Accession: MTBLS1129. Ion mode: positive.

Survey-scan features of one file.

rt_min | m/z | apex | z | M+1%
7.69 | 645.297 | 4.4e3 | 1 | 25
7.69 | 792.583 | 4.2e3 | - | -
7.69 | 161.132 | 3.8e3 | - | -
7.69 | 303.217 | 3.7e3 | - | -
7.69 | 872.531 | 3.4e3 | 1 | 32
7.69 | 193.158 | 3.2e3 | - | -
7.69 | 599.501 | 3.2e3 | 1 | 42
7.69 | 319.194 | 2.4e4 | 1 | 17
7.69 | 828.546 | 1.7e4 | 1 | 36
7.69 | 700.487 | 1.7e4 | 1 | 29
7.69 | 325.212 | 1.6e4 | 1 | 16
7.69 | 741.533 | 9.4e3 | - | -
7.69 | 794.592 | 8.7e3 | - | -
7.69 | 728.521 | 8.5e3 | 1 | 29
7.69 | 830.561 | 8.5e3 | 1 | 24
7.69 | 344.242 | 8.0e3 | 1 | 29
7.69 | 639.386 | 6.9e3 | 1 | 38
7.69 | 836.610 | 6.5e3 | 1 | 37
7.69 | 707.373 | 6.4e3 | - | -
7.69 | 790.557 | 6.4e3 | 1 | 29
7.69 | 393.199 | 5.1e3 | 1 | 17
7.69 | 846.524 | 4.3e3 | - | -
7.69 | 822.528 | 3.7e3 | 1 | 34
7.69 | 641.375 | 3.5e3 | - | -
7.69 | 470.453 | 3.2e3 | - | -
7.70 | 335.163 | 8.0e3 | 1 | 20
7.70 | 546.483 | 5.9e3 | 1 | 43
7.70 | 626.403 | 5.0e3 | - | -
7.71 | 538.343 | 6.8e3 | - | -
7.71 | 441.252 | 3.3e3 | - | -
7.71 | 357.299 | 2.0e4 | 1 | 19
7.72 | 494.317 | 7.8e3 | - | -
7.72 | 407.316 | 7.3e3 | 1 | 25
7.72 | 713.444 | 4.4e3 | - | -
7.72 | 649.468 | 3.3e3 | 1 | 44
7.73 | 429.297 | 7.4e3 | 1 | 27
7.73 | 722.508 | 5.7e3 | - | -
7.73 | 716.548 | 4.1e3 | 1 | 44
7.73 | 185.115 | 6.5e3 | - | -
7.73 | 399.256 | 4.5e3 | - | -
7.73 | 239.237 | 4.3e3 | - | -
7.73 | 205.632 | 3.8e3 | 2 | 37
7.73 | 424.486 | 3.5e3 | - | -
7.74 | 415.236 | 1.8e4 | 1 | 21
7.74 | 353.265 | 1.3e4 | - | -
7.74 | 350.256 | 4.6e3 | - | -
7.74 | 383.277 | 4.4e3 | - | -
7.75 | 672.524 | 5.3e3 | - | -
7.77 | 280.098 | 3.8e3 | - | -
7.78 | 628.498 | 6.4e3 | 1 | 36
7.78 | 229.142 | 5.7e3 | - | -
7.79 | 510.355 | 3.6e3 | - | -
7.79 | 210.127 | 8.3e3 | 1 | 20
7.80 | 217.104 | 5.5e3 | - | -
7.80 | 584.473 | 7.8e3 | 1 | 26
7.80 | 165.989 | 7.5e3 | - | -
7.80 | 574.384 | 5.1e3 | 1 | 30
7.81 | 552.401 | 1.3e4 | 1 | 26
7.81 | 375.225 | 1.2e4 | - | -
7.81 | 331.262 | 1.2e4 | 1 | 20
7.81 | 387.180 | 4.6e3 | - | -
7.82 | 362.237 | 3.8e3 | - | -
7.82 | 441.251 | 1.4e4 | 1 | 23
7.82 | 376.273 | 4.3e3 | - | -
7.82 | 425.277 | 3.6e3 | 1 | 32
7.82 | 236.070 | 3.3e3 | - | -
7.83 | 247.241 | 1.2e4 | - | -
7.83 | 540.447 | 6.4e3 | 1 | 27
7.83 | 536.371 | 6.1e3 | - | -
7.83 | 236.073 | 3.7e3 | - | -
7.84 | 578.417 | 1.0e4 | 1 | 23
7.84 | 538.487 | 5.2e3 | 1 | 39
7.84 | 501.375 | 3.9e3 | 1 | 46
7.84 | 512.501 | 2.1e4 | 1 | 29
7.84 | 438.502 | 6.9e3 | 1 | 30
7.84 | 496.423 | 4.3e3 | - | -
7.85 | 289.250 | 5.5e3 | - | -
7.85 | 600.402 | 3.8e3 | - | -
7.85 | 351.226 | 1.1e4 | 1 | 19
7.85 | 345.208 | 6.1e3 | 1 | 21
7.86 | 457.351 | 4.8e3 | 1 | 34
7.86 | 742.555 | 3.6e3 | - | -
7.86 | 366.185 | 3.3e3 | - | -
7.87 | 782.845 | 6.2e3 | - | -
7.87 | 723.506 | 4.8e3 | - | -
7.87 | 91.505 | 1.1e4 | - | -
7.87 | 371.099 | 1.0e4 | 1 | 38
7.87 | 99.512 | 9.1e3 | - | -
7.87 | 355.069 | 7.9e3 | 1 | 34
7.87 | 387.304 | 5.5e3 | - | -
7.87 | 723.496 | 5.1e3 | - | -
7.88 | 559.131 | 1.5e4 | 1 | 47
7.88 | 794.600 | 4.2e3 | - | -
7.88 | 167.986 | 3.2e3 | - | -
7.88 | 242.193 | 3.7e3 | - | -
7.89 | 100.510 | 4.1e3 | - | -
7.89 | 98.961 | 1.3e4 | - | -
7.90 | 143.959 | 7.8e3 | - | -
7.90 | 733.556 | 5.0e3 | - | -
7.91 | 621.439 | 1.1e4 | - | -
7.91 | 229.139 | 6.0e3 | - | -
7.91 | 279.092 | 2.4e4 | - | -
7.91 | 794.588 | 4.1e3 | - | -
7.91 | 247.167 | 3.9e3 | - | -
7.92 | 186.981 | 5.5e3 | - | -
7.92 | 140.996 | 1.2e4 | - | -
7.92 | 125.084 | 1.1e4 | - | -
7.93 | 134.117 | 5.4e3 | - | -
7.93 | 142.988 | 5.1e3 | - | -
7.93 | 145.954 | 3.5e3 | - | -
7.94 | 184.986 | 1.4e4 | - | -
7.94 | 328.320 | 5.0e3 | - | -
7.94 | 445.336 | 4.2e3 | - | -
7.95 | 384.308 | 3.6e3 | - | -
7.95 | 428.334 | 7.7e3 | 1 | 28
7.95 | 452.517 | 4.8e3 | 1 | 33
7.95 | 560.411 | 3.6e3 | - | -
7.96 | 217.107 | 6.4e3 | - | -
7.96 | 111.020 | 4.8e3 | - | -
7.96 | 166.106 | 4.4e3 | - | -
7.96 | 604.439 | 3.5e3 | - | -
7.96 | 472.361 | 6.6e3 | 1 | 37
7.97 | 489.361 | 8.1e3 | - | -
7.98 | 538.334 | 8.7e3 | - | -
7.98 | 516.344 | 2.4e4 | 1 | 27
7.99 | 536.407 | 5.9e3 | - | -
7.99 | 865.528 | 3.5e3 | - | -
8.00 | 770.497 | 3.2e3 | - | -
8.00 | 383.275 | 4.1e3 | - | -
8.01 | 284.298 | 1.6e4 | - | -
8.01 | 312.330 | 8.4e3 | - | -
8.01 | 280.099 | 7.0e3 | - | -
8.01 | 393.209 | 5.7e3 | - | -
8.01 | 132.053 | 3.3e3 | - | -
8.01 | 118.064 | 9.8e3 | - | -
8.01 | 699.529 | 5.1e3 | - | -
8.01 | 496.376 | 4.5e3 | - | -
8.01 | 387.197 | 3.2e3 | - | -
8.02 | 757.553 | 2.3e4 | - | -
8.02 | 389.197 | 2.2e4 | 1 | 21
8.02 | 732.550 | 2.2e4 | - | -
8.02 | 542.358 | 1.6e4 | 1 | 25
8.02 | 184.072 | 1.3e4 | - | -
8.02 | 760.865 | 8.7e3 | - | -
8.02 | 562.421 | 6.8e3 | 1 | 33
8.02 | 744.589 | 5.7e3 | 1 | 45
8.02 | 400.304 | 4.2e3 | 1 | 30
8.02 | 371.226 | 3.8e3 | - | -
8.02 | 533.388 | 1.3e4 | - | -
8.02 | 834.587 | 6.8e3 | - | -
8.02 | 383.281 | 4.3e3 | - | -
8.03 | 746.596 | 9.0e3 | - | -
8.03 | 591.380 | 6.7e3 | 1 | 29
8.03 | 706.533 | 3.7e3 | - | -
8.04 | 422.303 | 4.3e3 | 1 | 23
8.04 | 538.422 | 2.1e4 | 1 | 32
8.04 | 560.406 | 1.3e4 | 1 | 36
8.04 | 498.488 | 5.9e3 | 1 | 35
8.04 | 217.104 | 5.8e3 | - | -
8.04 | 428.335 | 5.7e3 | 1 | 28
8.04 | 445.331 | 4.2e3 | - | -
8.06 | 882.491 | 3.6e3 | 1 | 76
8.06 | 747.602 | 3.6e3 | - | -
8.06 | 330.281 | 4.1e3 | - | -
8.07 | 466.534 | 6.4e3 | 1 | 36
8.07 | 540.532 | 1.6e4 | 1 | 32
8.08 | 564.437 | 1.6e4 | 1 | 28
8.08 | 104.107 | 5.8e3 | - | -
8.09 | 867.541 | 1.6e4 | 1 | 41
8.09 | 586.421 | 1.6e4 | 1 | 30
8.09 | 799.543 | 4.2e3 | - | -
8.09 | 893.557 | 4.0e3 | - | -
8.09 | 878.575 | 3.8e3 | - | -
8.09 | 865.529 | 3.4e3 | - | -
8.10 | 794.597 | 6.5e3 | - | -
8.10 | 889.525 | 3.5e3 | 1 | 45
8.11 | 702.559 | 1.8e4 | - | -
8.13 | 546.388 | 6.6e3 | 1 | 29
8.13 | 341.177 | 3.8e3 | - | -
8.13 | 568.371 | 3.3e3 | 1 | 33
8.14 | 728.520 | 1.3e4 | 1 | 28
8.14 | 820.517 | 1.1e4 | 1 | 41
8.14 | 494.317 | 9.4e3 | - | -
8.14 | 876.569 | 9.4e3 | 1 | 42
8.14 | 626.393 | 6.6e3 | - | -
8.14 | 751.534 | 5.5e3 | - | -
8.14 | 745.479 | 5.3e3 | - | -
8.14 | 327.225 | 3.9e3 | - | -
8.14 | 750.533 | 3.8e3 | - | -
8.14 | 337.104 | 3.2e3 | - | -
8.14 | 725.830 | 1.9e4 | - | -
8.14 | 700.487 | 1.7e4 | - | -
8.14 | 380.209 | 1.6e4 | 1 | 21
8.14 | 835.661 | 1.2e4 | - | -
8.14 | 794.588 | 1.2e4 | 1 | 30
8.14 | 741.532 | 1.2e4 | - | -
8.14 | 740.538 | 1.1e4 | - | -
8.14 | 666.480 | 1.1e4 | 1 | 32
8.14 | 816.579 | 7.8e3 | 1 | 38
8.14 | 780.831 | 6.9e3 | - | -
